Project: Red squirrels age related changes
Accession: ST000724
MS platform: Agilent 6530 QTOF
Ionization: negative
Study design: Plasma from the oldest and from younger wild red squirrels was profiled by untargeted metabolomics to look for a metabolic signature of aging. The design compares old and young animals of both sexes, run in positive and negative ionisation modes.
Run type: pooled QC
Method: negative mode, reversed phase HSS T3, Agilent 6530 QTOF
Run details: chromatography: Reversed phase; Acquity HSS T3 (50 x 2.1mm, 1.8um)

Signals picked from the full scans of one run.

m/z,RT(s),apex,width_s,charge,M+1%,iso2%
407.083,81,1.7e3,7,-,-,-
470.129,81,1.6e3,6,-,-,-
218.049,81,1.5e3,5,-,-,-
207.049,81,1.3e3,3,-,-,-
361.090,81,4.9e3,5,-,-,-
136.991,82,2.7e3,6,-,-,-
282.044,82,2.5e3,3,-,-,-
379.088,82,1.8e3,20,-,-,-
341.029,82,4.8e3,6,-,-,-
269.081,82,2.3e3,11,-,-,-
511.142,83,1.6e3,5,1,25,-
333.093,83,2.9e3,6,-,-,-
633.127,83,1.5e3,6,1,46,-
311.049,83,1.3e3,4,-,-,-
611.144,84,6.7e3,5,1,26,19
260.025,84,3.5e3,3,1,18,-
633.123,84,1.4e3,6,1,47,-
347.109,85,2.5e3,3,-,-,-
366.043,85,1.5e3,22,-,-,-
147.029,86,6.2e3,6,-,-,-
222.989,86,6.7e3,11,-,-,-
255.821,86,3.2e3,9,-,-,-
142.050,87,1.9e3,8,-,-,-
357.100,87,1.4e3,12,-,-,-
263.044,88,3.2e3,7,-,-,-
130.050,88,8.8e3,8,-,-,-
195.810,88,4.5e3,25,-,-,-
202.071,88,1.4e3,8,-,-,-
197.807,89,4.8e3,25,-,-,-
199.026,89,1.3e3,8,-,-,-
239.013,89,1.5e3,6,-,-,-
145.058,90,2.5e3,9,-,-,-
173.014,90,2.4e3,3,-,-,-
167.033,90,1.3e3,6,-,-,-
154.918,90,2.8e3,38,-,-,-
157.017,90,1.6e3,4,-,-,-
129.019,91,2.6e3,7,-,-,-
204.087,91,2.2e3,11,-,-,-
256.115,91,5.5e3,10,-,-,-
292.926,91,2.7e3,15,1,15,42
324.099,91,1.5e3,7,-,-,-
297.056,91,1.5e3,9,-,-,-
389.186,92,1.7e3,6,-,-,-
199.030,92,1.4e3,5,-,-,-
273.070,92,1.3e3,7,-,-,-
160.997,92,7.9e3,11,-,-,-
73.030,92,6.0e3,5,-,-,-
243.063,92,3.3e3,6,-,-,-
290.930,92,3.0e3,10,-,-,-
139.015,92,1.7e3,10,-,-,-
318.080,92,1.6e3,6,-,-,-
283.102,93,3.8e3,11,-,-,-
239.022,93,1.9e3,7,-,-,-
253.090,93,1.6e3,10,-,-,-
245.058,93,1.4e3,4,-,-,-
162.995,93,2.7e3,13,-,-,-
115.039,93,1.8e3,6,-,-,-
163.056,93,1.4e3,14,-,-,-
359.100,94,2.6e3,5,1,31,-
174.077,94,2.5e3,11,-,-,-
143.035,94,1.5e3,10,-,-,-
164.835,95,4.9e3,65,-,-,-
217.030,95,5.0e3,16,-,-,-
172.059,95,1.5e3,7,-,-,-
133.050,96,3.3e3,8,-,-,-
165.037,96,1.9e3,11,-,-,-
226.073,96,1.8e3,13,-,-,-
310.148,96,1.7e3,10,-,-,-
361.106,96,1.3e3,10,-,-,-
255.959,97,3.4e3,11,-,-,-
159.030,97,2.7e3,8,-,-,-
260.046,97,1.3e3,8,-,-,-
420.149,97,1.3e3,12,-,-,-
263.043,97,8.9e3,11,-,-,-
147.065,97,7.2e3,12,1,9,-
265.043,97,3.2e3,15,-,-,-
188.047,97,3.0e3,11,-,-,-
283.159,97,2.9e3,9,1,16,-
257.956,97,2.1e3,10,-,-,-
266.056,97,2.0e3,3,-,-,-
175.061,97,1.6e3,14,-,-,-
264.051,97,1.5e3,9,-,-,-
265.989,97,1.4e3,11,-,-,-
199.073,97,1.3e3,6,-,-,-
173.043,97,1.3e3,6,-,-,-
250.036,98,2.2e3,11,-,-,-
177.075,98,1.4e3,5,-,-,-
145.052,98,2.4e3,9,-,-,-
183.035,98,1.4e3,6,-,-,-
283.100,99,1.6e3,13,-,-,-
157.013,101,2.1e3,17,-,-,-
229.901,102,1.7e3,12,-,-,-
197.052,103,2.6e3,7,-,-,-
199.804,103,2.4e3,25,-,-,-
187.026,103,1.8e3,26,-,-,-
302.066,103,1.5e3,5,-,-,-
128.053,103,1.7e3,10,-,-,-
273.072,104,3.5e3,7,1,20,-
227.067,104,1.7e3,12,-,-,-
283.103,104,1.3e3,4,-,-,-
227.904,105,2.8e3,10,-,-,-
257.819,105,4.9e3,47,-,-,-
312.095,108,1.8e3,10,-,-,-
393.102,109,5.0e3,9,1,21,-
302.069,109,2.0e3,10,-,-,-
219.077,109,1.9e3,10,-,-,-
475.166,109,1.2e3,4,-,-,-
357.102,111,2.8e3,9,-,-,-
203.055,111,2.2e3,6,-,-,-
617.090,111,1.4e3,6,1,24,-
403.047,111,2.8e3,13,1,17,-
387.022,112,8.8e3,12,1,15,11
282.084,112,6.2e3,7,-,-,-
427.915,112,2.6e3,7,-,-,-
397.032,112,2.1e3,7,-,-,-
379.085,112,2.0e3,8,-,-,-
593.113,112,5.7e3,5,1,28,35
825.216,112,4.9e3,4,1,38,-
550.164,112,3.7e3,4,1,24,-
615.094,112,3.4e3,7,1,30,41
847.198,112,2.9e3,4,1,41,-
135.031,112,2.7e3,6,-,-,-
655.102,112,2.6e3,5,1,25,-
571.131,112,2.4e3,5,-,-,-
625.120,112,2.3e3,6,-,-,-
429.912,112,2.3e3,6,-,-,-
586.142,112,2.2e3,4,-,-,-
677.086,112,2.0e3,8,1,30,24
573.126,112,1.5e3,5,1,36,-
413.002,112,1.4e3,6,-,-,-
268.221,112,1.4e3,6,-,-,-
572.142,112,1.4e3,4,-,-,-
428.127,112,1.3e3,5,-,-,-
129.019,113,2.9e3,17,-,-,-
391.938,113,1.6e3,7,1,42,67
197.056,113,3.1e3,8,-,-,-
160.046,115,3.4e3,9,-,-,-
292.140,116,1.7e3,11,-,-,-
324.073,116,2.1e3,3,-,-,-
199.804,116,1.6e3,18,-,-,-
259.816,117,1.9e3,48,-,-,-
195.811,117,2.9e3,23,-,-,-
207.836,118,2.0e3,34,-,-,-
255.822,119,5.3e3,47,-,-,-
157.012,122,1.8e3,17,-,-,-
180.973,122,1.4e3,36,-,-,-
174.956,122,3.8e3,23,-,-,-
365.018,124,7.1e3,8,-,-,-
131.035,126,4.8e3,10,1,11,-
203.055,126,2.9e3,4,-,-,-
145.051,128,6.0e3,6,-,-,-
87.009,129,1.3e3,5,-,-,-
274.002,132,1.4e3,8,-,-,-
143.051,132,1.4e3,8,-,-,-
275.064,134,2.3e3,10,1,20,-
190.050,134,3.8e3,10,-,-,-
191.020,136,2.0e3,17,-,-,-
185.042,136,1.5e3,7,-,-,-
117.055,137,6.3e3,8,-,-,-
174.955,137,3.2e3,3,-,-,-
227.997,138,1.8e3,12,-,-,-
234.985,140,1.3e3,13,-,-,-
183.027,141,5.0e3,13,-,-,-
172.998,141,2.2e3,13,-,-,-
190.928,141,2.1e3,36,-,-,-
205.839,141,2.2e3,34,-,-,-
283.069,141,1.6e3,6,-,-,-
277.086,145,1.7e3,6,-,-,-
225.061,148,1.4e3,5,-,-,-
232.976,149,7.9e3,9,1,11,7
216.981,150,6.9e3,6,1,10,-
215.033,150,4.7e3,3,-,-,-
293.056,150,3.9e3,3,-,-,-
289.944,150,3.5e3,3,-,-,-
291.940,150,2.2e3,3,-,-,-
275.054,150,1.4e3,3,-,-,-
294.036,150,2.8e3,3,-,-,-
564.193,150,1.7e3,2,-,-,-
445.120,150,1.4e3,4,-,-,-
344.133,150,1.3e3,8,-,-,-
222.030,151,6.0e3,9,1,17,-
419.118,151,2.0e3,8,-,-,-
300.046,151,2.1e3,10,-,-,-
284.016,151,2.0e3,3,-,-,-
284.014,152,2.0e3,10,-,-,-
147.045,153,2.3e3,4,-,-,-
224.027,153,2.2e3,7,-,-,-
245.114,153,1.5e3,13,-,-,-
260.059,154,3.1e3,8,-,-,-
310.002,154,1.8e3,10,-,-,-
351.132,154,7.6e3,7,1,21,-
109.029,154,5.9e3,8,1,12,-
376.046,154,4.3e3,6,1,19,-
233.061,154,2.8e3,9,-,-,-
294.031,154,2.4e3,7,-,-,-
402.962,154,1.4e3,6,-,-,-
246.944,155,3.1e3,13,-,-,-
200.048,155,1.8e3,9,-,-,-
413.103,155,1.5e3,7,1,28,-
59.014,156,1.6e3,6,-,-,-
401.967,156,1.3e3,8,-,-,-
191.988,156,1.4e3,8,-,-,-
144.066,158,8.3e3,10,-,-,-
256.973,158,3.7e3,14,-,-,-
197.807,159,2.6e3,13,-,-,-
129.019,159,2.0e3,4,-,-,-
195.811,159,1.9e3,14,-,-,-
164.943,159,1.5e3,10,-,-,-
131.035,161,8.1e3,6,1,7,-
257.819,162,4.0e3,22,-,-,-
259.816,163,1.7e3,15,-,-,-
246.946,164,1.3e3,3,-,-,-
255.822,165,4.4e3,24,-,-,-
205.839,165,2.3e3,57,-,-,-
179.049,166,2.9e3,5,-,-,-
313.056,167,2.1e3,6,-,-,-
179.048,169,2.9e3,6,1,12,-
171.066,169,1.4e3,4,-,-,-
277.059,170,3.2e3,5,-,-,-
164.939,170,1.7e3,15,-,-,-
241.082,170,1.6e3,9,-,-,-
287.088,170,4.9e3,6,1,13,-
236.096,171,7.1e3,8,-,-,-
87.045,173,1.4e3,5,-,-,-
162.839,173,8.5e3,58,1,5,-
309.109,173,1.9e3,5,1,19,-
223.030,173,1.6e3,6,-,-,-
291.017,174,1.5e3,8,-,-,-
301.058,174,1.5e3,5,-,-,-
215.034,177,1.3e3,6,-,-,-
233.013,178,2.6e3,14,-,-,-
73.030,178,2.0e3,7,-,-,-
145.051,179,2.4e3,16,-,-,-
134.865,179,1.5e3,27,-,-,-
233.016,180,1.7e3,4,-,-,-
161.081,180,7.7e3,8,1,12,-
365.019,181,2.2e3,54,-,-,-
180.973,181,1.4e3,39,-,-,-
156.066,182,2.8e3,9,-,-,-
215.031,182,1.5e3,7,-,-,-
174.956,183,4.6e3,29,-,-,-
164.937,183,1.6e3,22,-,-,-
241.920,184,1.4e3,7,-,-,-
191.020,184,1.3e3,37,-,-,-
185.043,185,3.8e3,7,-,-,-
87.045,185,1.9e3,5,-,-,-
194.046,186,1.4e3,6,-,-,-
130.087,186,1.2e3,11,-,-,-
174.984,188,6.6e3,11,-,-,-
164.836,188,3.0e3,57,-,-,-
230.950,188,1.9e3,6,-,-,-
313.079,188,1.3e3,13,-,-,-
259.817,189,1.5e3,15,-,-,-
240.978,189,2.4e3,6,-,-,-
259.814,189,1.5e3,8,-,-,-
483.075,190,1.9e3,7,1,29,-
207.836,192,2.2e3,54,-,-,-
149.024,192,1.4e3,10,-,-,-
180.016,194,2.3e3,7,-,-,-
180.973,196,1.5e3,22,-,-,-
117.056,197,4.7e3,7,-,-,-
246.993,198,3.0e3,22,1,12,-
217.006,198,3.0e3,8,-,-,-
313.087,200,2.5e3,6,-,-,-
254.080,203,5.5e3,8,-,-,-
286.091,203,4.8e3,9,1,14,-
276.062,203,3.0e3,6,-,-,-
437.214,203,1.7e3,4,-,-,-
164.932,203,1.5e3,5,-,-,-
256.077,204,2.1e3,8,-,-,-
161.045,204,1.4e3,24,-,-,-
313.058,205,2.1e3,4,-,-,-
164.935,205,1.3e3,13,-,-,-
176.038,207,3.5e3,10,1,11,-
213.005,207,1.5e3,8,-,-,-
194.046,210,2.3e3,6,-,-,-
216.981,210,2.3e3,9,-,-,-
217.015,210,1.8e3,9,-,-,-
174.957,211,5.8e3,18,-,-,-
217.004,212,1.7e3,4,-,-,-
165.032,212,1.5e3,5,-,-,-
175.013,214,3.4e3,7,-,-,-
241.919,214,1.3e3,4,-,-,-
185.043,215,5.1e3,7,-,-,-
242.935,215,1.5e3,3,-,-,-
257.101,215,1.8e3,6,-,-,-
71.051,216,1.8e3,6,-,-,-
343.067,216,2.8e3,5,-,-,-
483.078,217,2.9e3,5,1,28,-
253.119,217,8.1e3,4,1,19,-
343.123,217,3.0e3,4,1,29,49
289.094,217,1.8e3,4,-,-,-
197.047,217,1.8e3,7,-,-,-
237.045,218,1.9e3,6,-,-,-
330.952,218,1.7e3,10,1,17,-
203.008,218,1.3e3,6,-,-,-
444.115,218,7.2e3,4,1,27,-
303.072,218,2.2e3,5,-,-,-
213.027,219,2.0e3,4,-,-,-
181.027,219,1.8e3,5,-,-,-
300.073,219,1.7e3,8,-,-,-
274.042,219,4.1e3,9,-,-,-
203.010,219,1.4e3,9,-,-,-
167.033,220,2.3e3,8,-,-,-
116.051,220,1.8e3,5,-,-,-
83.051,220,1.5e3,5,-,-,-
265.048,220,1.3e3,5,-,-,-
189.076,220,4.0e3,7,-,-,-
249.088,220,2.2e3,6,-,-,-
411.164,221,5.6e3,5,1,26,-
371.122,221,4.5e3,6,1,20,29
655.225,221,2.7e3,6,1,44,91
243.050,221,2.7e3,7,-,-,-
497.139,221,2.3e3,8,1,42,-
491.122,221,2.2e3,8,-,-,-
433.147,221,1.9e3,7,-,-,-
191.020,221,1.9e3,4,-,-,-
868.263,221,1.8e3,6,1,67,-
649.210,221,1.7e3,6,1,51,100
497.070,221,1.7e3,8,1,36,87
393.104,221,1.7e3,7,-,-,-
665.181,221,1.5e3,4,1,38,76
225.062,221,1.3e3,12,-,-,-
839.311,221,2.9e3,5,1,52,98
487.114,221,2.6e3,8,1,27,81
400.125,221,2.1e3,6,1,43,-
870.259,221,2.1e3,5,1,69,58
301.066,221,1.9e3,9,-,-,-
843.303,221,1.6e3,6,1,44,28
204.212,221,1.5e3,6,-,-,-
264.044,221,1.4e3,8,-,-,-
702.147,221,1.2e3,6,-,-,-
263.038,222,8.2e3,8,-,-,-
273.066,222,5.1e3,10,-,-,-
299.071,222,4.3e3,9,-,-,-
523.143,222,1.4e3,7,1,36,45
322.006,222,5.3e3,5,-,-,-
187.061,222,1.4e3,4,-,-,-
61.989,222,1.2e3,11,-,-,-
262.044,223,2.1e3,8,-,-,-
333.039,223,2.2e3,10,-,-,-
328.955,223,1.8e3,10,-,-,-
349.014,223,1.2e3,10,-,-,-
253.062,224,3.5e3,5,1,20,-
339.059,224,2.1e3,12,-,-,-
382.101,224,1.9e3,5,-,-,-
215.033,224,2.6e3,18,-,-,-
375.179,227,1.2e3,7,-,-,-
261.014,231,1.5e3,4,-,-,-
190.928,232,1.7e3,69,-,-,-
180.973,232,1.4e3,15,-,-,-
430.136,234,1.3e3,8,-,-,-
217.028,235,1.9e3,8,-,-,-
145.051,235,1.2e3,8,-,-,-
249.037,235,4.8e3,7,1,15,-
239.010,235,2.6e3,8,-,-,-
161.045,235,1.4e3,41,-,-,-
383.124,235,1.3e3,10,-,-,-
281.100,236,1.9e3,4,-,-,-
146.938,236,1.2e3,2,-,-,-
400.163,236,3.1e3,3,1,30,-
121.029,236,1.7e3,7,-,-,-
305.916,236,1.3e3,6,-,-,-
473.193,237,1.3e3,4,1,32,-
264.109,237,3.1e3,4,1,21,-
422.113,237,2.0e3,3,-,-,-
489.100,238,1.7e3,4,-,-,-
131.071,238,1.4e3,6,-,-,-
198.988,239,1.6e3,13,-,-,-
247.026,240,1.7e3,6,-,-,-
247.028,240,1.5e3,13,-,-,-
156.066,242,7.9e3,7,-,-,-
164.836,243,3.1e3,11,-,-,-
259.816,244,2.5e3,12,-,-,-
355.066,244,2.2e3,5,-,-,-
257.819,244,5.7e3,13,-,-,-
365.004,245,1.9e3,13,-,-,-
286.213,245,1.8e3,7,-,-,-
413.922,245,1.4e3,4,-,-,-
343.020,246,6.2e3,13,-,-,-
321.038,246,3.9e3,6,-,-,-
375.031,246,3.5e3,12,-,-,-
175.024,246,2.9e3,8,-,-,-
261.007,246,2.5e3,9,1,13,-
383.030,246,2.0e3,6,-,-,-
323.034,246,1.9e3,6,-,-,-
109.029,246,1.5e3,7,-,-,-
449.899,246,1.4e3,4,-,-,-
445.903,246,4.0e3,4,1,18,99
369.014,246,3.4e3,12,-,-,-
901.162,246,3.4e3,4,1,39,23
615.095,246,2.4e3,6,1,31,-
609.080,246,2.3e3,5,1,33,-
345.019,246,2.1e3,13,-,-,-
384.987,246,1.5e3,12,-,-,-
651.070,246,1.4e3,10,-,-,-
374.958,247,2.8e3,11,-,-,-
197.807,247,2.1e3,11,-,-,-
195.810,247,1.9e3,11,-,-,-
405.012,247,1.2e3,6,-,-,-
